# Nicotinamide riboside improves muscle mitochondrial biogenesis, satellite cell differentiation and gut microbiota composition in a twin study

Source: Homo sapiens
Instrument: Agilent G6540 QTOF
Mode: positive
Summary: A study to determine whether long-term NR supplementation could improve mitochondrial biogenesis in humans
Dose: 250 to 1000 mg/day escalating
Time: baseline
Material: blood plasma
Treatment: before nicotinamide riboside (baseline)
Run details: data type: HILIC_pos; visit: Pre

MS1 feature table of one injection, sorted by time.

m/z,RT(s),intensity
145.097,329,1.7e3
375.136,329,9.2e2
309.228,329,7.8e2
155.081,329,6.9e2
450.318,329,6.1e2
127.087,329,5.0e2
224.097,329,4.8e2
141.959,329,4.7e2
336.312,330,5.5e2
474.185,330,5.0e2
145.049,331,7.7e2
163.060,331,6.8e2
237.231,331,5.1e2
312.362,331,5.0e2
123.055,331,5.0e2
189.088,331,4.3e2
251.158,331,3.9e2
413.084,331,1.2e3
414.272,331,6.8e2
111.091,331,6.3e2
391.102,332,1.8e3
222.112,332,1.2e3
265.025,332,6.8e2
161.092,332,6.4e2
502.201,332,6.2e2
210.160,332,5.9e2
275.010,332,5.5e2
250.177,332,4.6e2
152.071,334,5.1e2
143.082,334,1.6e3
208.133,334,8.2e2
231.084,334,4.0e2
316.982,335,1.8e3
382.379,335,1.0e3
114.055,335,6.0e2
156.113,335,4.0e2
174.123,335,3.8e2
251.037,335,1.5e3
441.996,335,1.4e3
463.978,335,9.5e2
295.211,335,5.4e2
409.371,335,5.2e2
160.098,335,5.1e2
283.174,335,4.0e2
278.125,336,1.9e3
148.003,336,1.8e3
295.000,336,1.4e3
143.049,336,6.6e2
145.985,336,6.2e2
227.153,336,4.7e2
469.391,336,4.5e2
425.368,336,4.4e2
262.252,336,4.2e2
436.337,336,4.1e2
199.129,337,1.2e3
212.103,337,9.3e2
122.054,337,4.1e2
185.960,337,5.2e2
178.124,337,3.8e2
707.491,338,5.9e2
658.514,338,5.1e2
230.096,338,1.8e3
80.947,338,7.4e2
406.329,339,8.7e2
140.068,340,1.6e3
414.269,340,7.6e2
155.081,340,5.9e2
362.928,340,1.7e3
105.042,340,1.6e3
90.977,340,1.6e3
199.130,340,1.5e3
158.964,340,1.4e3
294.939,340,1.2e3
144.063,340,1.1e3
250.178,340,8.9e2
360.325,340,8.6e2
216.922,340,8.5e2
416.214,340,6.9e2
372.186,340,5.7e2
504.265,340,5.6e2
361.021,340,4.8e2
125.032,340,4.2e2
548.295,340,4.0e2
173.078,341,1.0e3
501.197,342,6.8e2
161.129,342,5.4e2
111.091,342,4.2e2
784.529,342,1.1e3
203.103,342,8.7e2
138.057,342,8.4e2
129.066,342,8.1e2
150.113,342,6.0e2
56.049,343,1.1e3
231.145,343,1.1e3
244.192,343,5.3e2
157.170,343,1.5e3
143.118,343,6.7e2
165.112,343,5.6e2
226.161,343,5.4e2
195.185,343,5.3e2
109.076,343,4.8e2
322.289,343,4.7e2
557.442,343,4.6e2
145.076,343,4.6e2
378.326,343,4.4e2
282.280,343,4.2e2
317.057,344,7.2e2
300.201,344,4.2e2
90.935,344,4.0e2
105.954,345,1.5e3
309.227,345,5.1e2
208.134,345,9.1e2
272.234,345,6.2e2
122.052,345,5.6e2
702.536,345,4.0e2
312.325,346,4.4e2
409.368,346,4.1e2
148.096,346,3.8e2
170.033,346,1.1e3
115.050,346,4.9e2
453.398,346,4.8e2
249.156,347,1.6e3
468.389,347,1.5e3
136.048,347,1.4e3
114.065,347,1.3e3
212.173,347,3.8e2
176.040,348,8.8e2
239.149,348,7.1e2
159.115,348,6.7e2
203.061,348,3.9e2
527.435,348,8.4e2
497.422,348,5.8e2
115.086,348,3.9e2
308.294,349,1.2e3
658.506,349,6.0e2
195.185,349,4.0e2
483.408,349,7.9e2
266.223,349,7.3e2
336.314,349,6.9e2
395.357,349,6.6e2
312.362,349,5.2e2
325.204,349,4.3e2
146.079,349,4.0e2
134.018,350,4.2e2
427.392,351,1.2e3
198.159,351,9.5e2
129.102,351,8.6e2
394.165,351,6.6e2
295.210,351,5.1e2
229.198,351,4.9e2
272.231,351,3.8e2
180.087,351,1.2e3
138.057,351,8.0e2
435.321,351,7.6e2
114.055,351,7.4e2
428.389,351,6.3e2
453.398,351,4.6e2
184.142,351,4.2e2
153.102,351,4.0e2
754.617,351,3.8e2
211.106,352,1.0e3
189.087,352,9.4e2
237.169,352,7.6e2
383.398,352,6.5e2
428.338,352,6.1e2
340.352,353,4.6e2
242.224,353,4.4e2
614.483,354,1.0e3
198.087,354,7.3e2
173.029,354,6.4e2
237.233,354,4.4e2
363.309,354,3.9e2
90.935,354,3.8e2
188.103,354,7.9e2
309.227,354,4.0e2
247.092,355,1.1e3
162.125,355,5.6e2
351.328,355,4.4e2
76.039,355,4.4e2
165.111,355,4.3e2
166.087,355,4.1e2
227.175,356,8.2e2
358.367,356,3.9e2
452.394,356,1.6e3
148.096,356,7.0e2
436.339,356,6.6e2
266.223,356,6.5e2
133.078,356,6.1e2
111.055,356,4.7e2
628.497,356,4.3e2
658.509,357,5.8e2
141.959,357,5.3e2
125.986,357,5.2e2
157.133,357,5.1e2
186.087,357,4.9e2
391.339,357,4.8e2
261.143,357,7.6e2
377.325,357,6.4e2
538.538,357,5.4e2
279.159,357,4.4e2
